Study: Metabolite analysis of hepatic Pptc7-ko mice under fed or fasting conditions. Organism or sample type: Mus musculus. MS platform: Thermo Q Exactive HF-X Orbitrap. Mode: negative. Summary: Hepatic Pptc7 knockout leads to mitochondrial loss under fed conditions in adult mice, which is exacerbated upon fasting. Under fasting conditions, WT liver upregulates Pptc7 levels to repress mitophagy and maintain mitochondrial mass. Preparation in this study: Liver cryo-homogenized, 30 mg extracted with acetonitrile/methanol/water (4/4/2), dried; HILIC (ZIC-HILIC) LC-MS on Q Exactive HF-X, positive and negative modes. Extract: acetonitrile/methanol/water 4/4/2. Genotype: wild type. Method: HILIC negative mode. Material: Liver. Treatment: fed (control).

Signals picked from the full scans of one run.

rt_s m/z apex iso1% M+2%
28 250.145 1.7e7 - -
28 239.059 1.6e7 - -
28 588.466 1.3e7 37 -
28 695.312 1.2e7 36 -
28 223.028 1.1e7 - -
28 602.446 1.0e7 - -
28 560.435 7.2e6 - -
28 481.299 7.1e6 31 -
28 459.327 7.0e6 37 -
28 441.252 5.5e6 - -
28 301.159 3.4e7 24 -
28 249.149 3.1e7 - -
28 297.153 3.1e7 16 -
28 233.154 2.4e7 - -
28 405.222 1.9e7 29 -
28 453.252 1.1e7 22 -
28 165.040 1.1e7 4 -
28 655.421 1.1e7 38 -
28 336.185 9.7e6 28 -
28 277.144 9.5e6 - -
28 82.953 9.2e6 - -
28 205.159 7.8e6 - -
29 437.240 6.3e7 22 3
29 296.099 5.8e7 11 7
29 390.239 5.2e7 21 -
29 604.462 2.5e7 34 -
29 244.101 1.5e7 - -
29 378.232 1.5e7 - -
29 358.169 1.2e7 - -
29 618.477 1.1e7 36 -
29 277.166 1.1e7 - -
29 590.446 9.7e6 - -
29 395.243 9.3e6 30 -
29 313.078 7.2e6 21 11
29 188.111 6.7e6 - -
29 497.295 5.5e6 24 -
29 374.245 2.0e9 24 3
29 377.070 2.9e8 21 3
29 434.266 2.4e8 24 4
29 417.250 3.2e7 28 -
29 350.200 1.8e7 - -
29 373.776 1.4e7 23 -
29 211.133 1.2e7 - -
29 419.211 1.2e7 - -
29 749.497 1.0e7 51 -
29 374.708 9.7e6 21 -
29 89.023 8.5e6 - -
29 116.927 7.9e6 - -
29 236.096 7.2e6 - -
30 289.962 4.0e8 10 13
30 165.978 1.3e8 8 9
30 271.082 6.3e7 12 -
30 333.988 2.0e7 - -
30 653.301 1.9e7 34 -
30 312.076 1.6e7 - -
30 425.221 1.5e7 21 -
30 410.221 1.4e7 28 33
30 491.195 7.4e6 - -
30 197.096 6.0e6 - -
30 665.214 6.0e6 32 -
30 134.006 5.8e6 - -
30 172.957 5.3e7 - -
30 252.037 1.7e7 9 10
30 507.190 1.5e7 25 -
30 448.273 1.3e7 21 -
30 154.946 1.2e7 - -
30 276.070 1.1e7 - -
30 569.315 7.9e6 - -
30 232.979 7.2e6 - -
30 413.197 5.9e6 - -
30 268.065 5.4e6 - -
31 473.218 1.5e8 28 4
31 432.221 8.9e7 25 -
31 280.122 6.9e7 11 -
31 351.054 5.1e7 18 4
31 434.237 4.8e7 27 -
31 349.002 3.5e7 16 5
31 678.485 3.0e7 44 -
31 676.469 1.8e7 50 -
31 385.236 1.2e7 - -
31 239.128 1.2e7 - -
31 195.138 7.9e6 - -
31 399.220 5.9e6 - -
31 281.248 4.3e8 19 -
31 299.201 3.7e8 21 -
31 303.233 3.7e8 22 2
31 283.264 3.5e8 19 2
31 301.217 1.9e8 22 -
31 329.248 8.8e7 - -
31 402.232 4.1e7 - -
31 305.248 4.0e7 - -
31 208.101 1.9e7 - -
31 362.237 1.6e7 - -
31 658.516 1.6e7 45 -
31 307.191 1.5e7 - -
31 386.237 1.5e7 - -
31 351.220 1.1e7 20 -
31 456.202 1.1e7 - -
31 388.252 1.1e7 - -
31 363.251 9.6e6 - -
31 365.267 8.9e6 - -
31 267.114 8.4e6 - -
31 346.169 8.0e6 - -
31 360.221 7.6e6 - -
31 318.011 7.4e6 - -
31 449.173 6.9e6 - -
31 458.236 6.9e6 - -
31 328.158 6.5e6 - -
31 410.237 6.1e6 - -
31 605.455 5.4e6 - -
32 255.233 6.1e8 19 -
32 327.233 5.5e8 23 -
32 273.985 4.4e8 10 8
32 279.233 1.8e8 20 -
32 172.991 5.0e7 7 5
32 253.217 4.4e7 - -
32 400.216 3.8e7 22 -
32 277.217 2.6e7 - -
32 330.174 2.6e7 - -
32 354.174 1.6e7 - -
32 344.189 1.3e7 - -
32 669.437 1.3e7 - -
32 269.248 8.1e6 - -
32 630.485 7.1e6 28 -
32 193.086 6.2e6 - -
32 241.217 6.1e6 - -
32 358.205 5.8e6 - -
32 344.153 1.7e7 - -
32 227.201 1.3e7 - -
32 297.243 1.0e7 - -
32 337.236 8.8e6 - -
32 363.018 7.5e6 24 -
32 199.170 7.0e6 - -
32 488.237 6.0e6 - -
32 394.169 5.8e6 - -
33 248.960 2.0e8 5 -
33 150.001 7.5e7 6 4
33 384.935 2.7e7 - -
33 154.973 2.2e7 - -
33 372.184 1.5e7 19 -
33 264.934 1.1e7 - -
33 197.962 1.1e7 - -
33 764.550 1.0e7 53 -
33 358.962 7.5e6 - -
33 405.228 6.2e6 - -
33 112.690 5.5e6 - -
33 112.985 5.4e9 2 -
33 321.043 6.2e8 16 4
33 226.978 1.8e8 5 -
33 68.995 9.1e7 - -
33 333.007 1.8e7 - -
33 520.910 1.5e7 - -
33 736.519 1.2e7 - -
33 202.054 1.1e7 - -
33 337.038 6.9e6 - -
34 653.301 1.0e7 - -
34 200.989 9.3e6 - -
34 514.284 2.5e9 29 4
34 517.284 2.4e7 - -
34 356.153 1.6e7 - -
34 236.059 1.5e7 - -
34 494.294 9.8e6 - -
34 834.527 9.6e6 44 -
35 385.223 3.1e7 - -
35 371.207 2.8e7 21 -
35 293.176 6.8e6 - -
35 242.176 6.0e6 - -
35 297.134 4.7e7 - -
35 374.244 1.8e7 - -
35 357.155 1.4e7 - -
36 194.988 1.4e7 5 -
37 141.016 1.0e8 5 1
37 119.034 1.6e7 - -
37 197.962 1.5e7 - -
39 188.986 1.0e8 6 4
39 762.508 3.3e7 44 -
39 766.539 1.2e7 45 13
39 738.508 1.1e7 44 26
39 885.550 7.6e6 44 22
39 109.028 6.5e6 6 -
39 788.523 5.6e6 50 -
41 273.985 6.1e7 10 9
42 112.985 1.5e9 2 -
42 68.995 2.2e7 - -
42 116.927 5.8e6 - -
42 130.943 5.6e6 - -
43 333.007 9.5e6 14 -
43 100.933 6.1e6 - -
43 321.044 2.3e8 17 4
44 105.919 7.6e6 - -
44 204.981 5.7e6 - -
44 337.039 1.5e7 15 4
44 200.989 9.8e6 3 9
44 202.017 6.3e6 7 -
45 353.033 1.4e7 18 4
46 156.945 8.7e6 - -
47 172.957 3.7e7 - -
47 89.023 1.2e7 - -
48 232.924 5.2e7 - -
48 154.946 8.5e6 - -
